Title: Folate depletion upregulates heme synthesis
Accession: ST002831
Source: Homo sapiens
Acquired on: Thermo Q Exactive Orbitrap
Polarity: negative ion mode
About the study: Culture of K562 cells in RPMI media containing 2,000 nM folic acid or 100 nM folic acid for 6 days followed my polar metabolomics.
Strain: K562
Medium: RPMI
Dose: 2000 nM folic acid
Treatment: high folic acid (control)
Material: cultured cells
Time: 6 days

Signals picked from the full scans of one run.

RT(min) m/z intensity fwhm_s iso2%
9.33 114.019 7.7e7 15 1
9.33 373.016 7.5e6 14 3
9.33 86.025 5.4e6 13 -
9.33 394.998 3.3e6 11 3
9.33 113.036 2.1e6 9 -
9.33 142.014 1.6e6 15 -
9.37 131.046 1.2e7 13 -
9.44 94.980 2.8e6 9 -
9.51 135.030 4.0e6 13 -
9.51 359.062 1.3e6 12 -
9.51 635.144 1.2e6 12 12
9.53 306.076 2.0e8 13 4
9.53 613.162 2.8e6 9 10
9.53 493.088 2.2e6 15 5
9.55 152.535 4.8e6 13 -
9.55 272.088 2.9e6 13 -
9.55 328.058 2.1e6 13 5
9.58 476.098 1.5e6 12 3
9.64 318.047 5.8e6 12 2
9.65 110.985 1.4e6 13 -
9.69 203.020 3.6e6 21 -
9.69 78.959 1.8e6 6 -
9.69 416.083 1.1e6 14 6
9.69 74.025 9.9e5 15 -
9.71 315.081 1.3e6 11 -
9.72 146.046 1.9e8 13 1
9.72 174.041 1.4e8 13 1
9.72 128.035 2.7e7 13 1
9.72 214.048 1.7e7 13 1
9.72 102.056 1.4e7 13 -
9.72 130.051 8.4e6 13 -
9.72 329.112 3.5e6 10 3
9.72 104.035 2.4e6 15 -
9.72 168.028 1.7e6 15 -
9.72 156.030 1.5e6 13 -
9.72 115.004 1.0e6 15 -
9.74 280.035 9.9e5 12 -
9.76 96.970 1.5e7 17 -
9.76 182.059 1.4e7 17 1
9.76 244.059 9.3e6 13 -
9.76 122.985 1.3e6 17 -
9.76 146.041 1.2e6 9 -
9.76 152.012 9.5e5 13 -
9.79 88.040 1.1e6 15 -
9.83 408.078 7.5e6 18 4
9.86 297.036 7.0e6 14 2
9.86 114.020 3.4e6 11 -
9.86 199.025 2.8e6 21 -
9.86 197.009 2.3e6 24 -
9.86 267.072 1.2e6 14 -
9.90 132.030 5.8e7 13 1
9.90 135.030 5.4e6 17 -
9.90 279.053 1.5e6 10 -
9.94 171.006 9.9e6 11 -
9.94 201.004 2.4e6 11 -
9.94 154.012 9.8e5 11 -
9.96 278.051 3.7e6 12 -
9.97 304.067 1.8e7 11 -
9.99 426.022 5.5e6 14 -
10.01 88.040 2.6e6 15 -
10.04 337.055 6.0e6 11 2
10.04 160.025 2.8e6 11 -
10.04 212.020 1.1e6 13 -
10.08 164.056 1.4e7 19 1
10.12 147.030 1.1e7 15 1
10.12 191.020 4.1e6 17 1
10.12 115.004 3.4e6 15 -
10.12 71.014 2.3e6 15 -
10.12 87.009 1.7e6 15 -
10.12 129.019 1.3e6 24 -
10.12 175.025 1.2e6 17 -
10.12 158.993 1.2e6 15 -
10.12 298.069 9.8e5 11 -
10.15 606.074 3.0e7 13 5
10.15 302.533 4.0e6 13 -
10.15 89.024 1.4e6 13 -
10.15 117.019 1.3e6 11 -
10.19 613.142 1.4e6 14 6
10.19 240.051 1.1e6 15 -
10.21 361.018 9.7e5 9 3
10.22 96.970 2.8e6 13 -
10.22 338.989 1.3e6 8 2
10.26 168.991 3.8e6 11 2
10.26 100.004 1.9e6 13 -
10.26 99.009 1.2e6 13 5
10.26 143.994 1.1e6 11 -
10.26 346.018 9.8e5 9 4
10.30 94.980 2.7e6 45 -
10.33 231.051 3.6e6 11 2
10.44 239.016 2.2e6 11 9
10.46 227.997 1.9e6 14 4
10.48 150.020 1.4e6 15 -
10.53 229.012 1.5e6 20 -
10.55 304.067 5.3e6 11 -
10.55 320.062 1.8e6 16 -
10.55 188.020 1.6e6 15 -
10.59 103.004 1.3e6 11 -
10.62 112.004 1.5e6 7 -
10.66 259.022 5.0e6 19 -
10.69 105.019 2.3e7 13 1
10.69 206.030 5.2e6 13 2
10.69 177.004 5.2e6 19 2
10.69 174.004 4.1e6 13 -
10.69 130.014 3.0e6 13 -
10.69 112.004 2.7e6 9 -
10.69 392.028 2.6e6 13 4
10.69 102.020 2.2e6 13 -
10.69 134.046 9.6e5 13 -
10.71 333.059 2.3e6 14 -
10.73 96.969 6.0e6 24 -
10.75 363.001 7.2e6 11 3
10.75 348.038 1.2e6 11 -
10.77 133.014 4.4e7 13 1
10.77 319.011 6.1e6 10 3
10.77 115.004 4.8e6 13 -
10.77 86.025 3.2e6 13 -
10.77 362.005 1.9e6 11 -
10.77 318.015 1.6e6 10 -
10.77 275.021 1.6e6 9 -
10.77 221.060 1.3e6 11 -
10.80 105.019 2.3e7 13 -
10.80 321.027 1.1e6 17 -
10.84 365.053 5.3e6 9 2
10.84 343.031 2.6e6 11 3
10.84 289.033 1.9e6 13 -
10.84 364.057 1.2e6 9 -
10.87 179.056 4.4e7 13 1
10.87 263.475 5.0e6 14 -
10.87 161.045 3.0e6 13 -
10.87 321.046 2.6e6 10 2
10.87 198.004 9.8e5 13 -
10.91 505.988 7.4e7 13 3
10.91 426.022 8.1e6 12 3
10.91 527.956 6.9e6 14 14
10.91 217.035 2.7e6 13 6
10.91 516.972 2.2e6 10 -
10.91 78.959 1.5e6 13 -
10.91 543.934 1.2e6 11 4
10.91 90.971 1.0e6 19 -
10.93 395.064 1.4e6 6 -
10.95 75.009 1.1e6 11 -
10.98 393.012 5.1e6 19 3
10.98 285.049 3.9e6 13 2
10.98 392.016 1.3e6 16 -
11.02 184.001 1.9e6 13 -
11.04 402.995 2.2e6 14 -
11.05 135.030 7.0e7 22 1
11.05 207.014 1.5e7 19 2
11.05 565.048 1.5e7 15 4
11.05 282.020 1.2e6 13 -
11.09 423.022 4.7e7 15 4
11.09 422.026 1.2e7 15 -
11.09 319.043 1.0e6 21 -
11.13 104.035 1.0e7 6 1
11.13 351.038 1.4e6 28 14
11.16 176.020 1.3e7 13 1
11.16 392.028 5.4e6 10 3
11.16 129.019 2.1e6 11 -
11.16 391.032 1.3e6 11 -
11.16 132.030 9.9e5 11 -
11.27 303.083 4.2e6 11 2
11.27 285.073 1.5e6 11 -
11.27 129.019 1.5e6 9 -
11.27 112.988 9.2e5 13 -
11.31 259.022 6.6e6 11 -
11.31 96.969 1.5e6 15 -
11.33 425.080 1.9e6 12 8
11.34 184.986 7.0e6 17 1
11.34 361.041 2.1e6 12 2
11.38 241.012 1.2e6 11 -
11.49 118.998 2.1e7 15 1
11.49 335.006 3.8e6 11 3
11.49 246.990 1.5e6 8 2
11.63 338.066 2.7e6 12 4
11.67 241.035 9.3e5 18 -
11.73 346.042 9.5e5 13 3
11.74 166.975 2.3e6 15 -
11.74 279.036 1.7e6 10 3
11.74 88.988 1.3e6 9 -
11.76 336.057 6.2e6 18 -
11.78 611.147 1.3e7 13 9
11.78 305.069 5.0e6 13 -
11.87 288.949 1.1e6 14 -
11.89 88.988 2.0e7 11 1
11.89 220.939 2.9e6 8 3
11.89 210.972 1.3e6 15 -
11.92 275.017 1.2e6 13 -
11.94 504.929 2.1e6 14 15
11.96 482.960 2.8e7 13 3
11.96 402.995 1.9e6 14 -
11.96 251.961 1.4e6 15 -
11.96 135.030 1.0e6 11 -
12.00 96.960 1.7e6 7 -
12.02 434.025 1.0e6 11 3
12.07 194.927 5.6e6 11 -
12.11 338.989 2.1e7 15 3
12.11 96.960 6.6e6 9 -
12.11 174.041 1.0e6 13 -
12.11 96.969 1.0e6 13 -
12.14 173.009 1.4e6 17 -
12.14 264.952 1.3e6 32 2
12.18 129.019 1.5e6 20 -
12.20 299.041 8.3e6 15 2
12.21 191.020 3.3e7 22 1
12.21 343.031 1.2e7 15 3
12.21 111.009 2.8e6 22 -
12.27 481.977 6.1e6 13 3
12.29 368.999 9.4e5 16 3
12.36 374.037 2.8e6 41 3
12.51 361.041 2.1e6 22 -
12.54 157.014 1.9e7 20 1
12.54 269.030 1.9e7 19 2
12.54 313.020 5.7e6 18 2
12.76 135.030 1.4e6 18 -
12.89 334.042 2.7e6 12 3
12.93 521.983 4.0e6 15 3
12.93 579.027 3.4e6 12 4
12.98 350.037 1.0e6 11 3
13.00 374.037 8.3e6 16 3
13.27 321.046 1.4e6 15 3
13.47 350.037 1.5e6 13 3
13.53 94.981 2.0e6 59 -
13.55 320.062 1.5e7 11 2
13.55 302.052 8.6e6 11 2
13.56 240.051 1.4e6 11 1
13.96 145.098 9.6e5 24 -
14.33 227.020 2.4e6 20 -
14.51 135.030 1.7e6 96 -
14.54 173.104 1.4e7 24 -
14.54 369.198 1.2e6 20 1
14.58 131.082 3.3e6 22 -
14.80 172.958 1.3e6 232 -
18.66 100.985 3.2e6 9 -
18.81 145.983 1.4e6 9 -
18.93 526.827 1.1e6 19 -
18.95 166.957 9.4e6 32 1
18.95 738.759 3.7e6 19 -
18.95 184.968 2.1e6 34 -
18.95 145.983 1.6e6 21 -
18.95 652.790 1.5e6 20 -
18.95 453.850 1.5e6 20 -
18.95 272.921 1.4e6 28 -
18.95 80.012 9.2e5 30 -
18.97 612.798 1.8e7 20 -
18.97 506.831 1.5e7 21 3
18.97 546.824 9.0e6 21 -
18.97 401.871 3.1e6 20 -
18.98 228.932 8.3e7 27 -
18.98 294.903 6.1e7 26 2
18.98 334.896 5.1e7 23 2
18.98 347.886 2.8e7 20 -
18.98 824.728 1.1e7 19 5
18.98 718.763 7.9e6 19 -
18.98 930.692 5.6e6 19 6
18.98 665.779 5.4e6 17 -
18.98 632.794 5.2e6 18 -
18.98 559.815 5.2e6 18 -
18.98 579.811 3.6e6 18 -
18.98 771.747 3.4e6 19 -
18.98 368.383 2.1e6 19 -
18.98 877.711 1.8e6 17 -
18.98 441.864 1.4e6 22 -
18.98 908.708 1.2e6 19 -
18.98 802.740 1.0e6 17 -
18.98 719.265 9.7e5 19 -
18.98 864.722 9.3e5 21 -
19.02 188.939 9.1e7 30 1
19.02 400.868 6.5e7 22 -
19.02 367.882 2.3e7 19 -
19.02 206.950 7.9e6 32 2
19.02 268.924 7.6e6 25 3
19.02 685.778 5.1e6 17 -
19.02 791.743 3.2e6 19 -
19.02 348.387 2.6e6 21 -
19.02 401.369 2.4e6 18 -
19.02 844.726 1.8e6 19 -
19.02 314.900 1.6e6 20 -
19.02 897.707 1.5e6 19 -
19.02 144.975 1.5e6 28 -
19.04 440.860 2.7e7 22 -
19.04 229.935 1.9e6 28 -
19.06 122.967 5.7e7 32 1
19.06 162.960 3.5e7 28 -
19.06 100.985 1.8e7 32 1
19.06 140.978 5.4e6 34 -
19.06 312.914 4.1e6 27 -
19.06 230.936 1.3e6 25 -
19.06 96.988 1.1e6 30 -
19.09 94.980 1.4e6 26 -
19.34 94.980 1.3e6 15 -
19.45 310.877 9.8e5 10 8
19.49 204.913 4.0e6 13 6
19.49 244.905 1.7e6 10 8
19.49 72.970 1.0e6 7 -
19.52 260.879 1.5e6 11 14
19.56 72.970 5.0e6 11 -
19.56 138.941 3.3e6 26 1
19.56 182.931 1.2e6 26 8
19.56 342.825 9.5e5 12 21
19.63 220.887 7.2e6 21 14
19.63 276.853 2.9e6 18 21
19.63 94.981 1.2e6 9 -
19.65 358.799 1.8e6 17 29
19.71 116.959 2.1e7 28 8
19.71 198.905 5.6e6 22 -
19.71 154.915 5.3e6 22 14
19.71 160.949 5.2e6 22 8
19.71 139.975 1.0e6 20 -
19.73 292.827 5.0e6 19 29
19.74 236.861 1.8e7 19 22
19.74 72.970 5.3e6 20 -
19.74 374.773 3.1e6 16 35
19.74 336.817 1.9e6 19 28
19.74 430.740 1.3e6 16 42
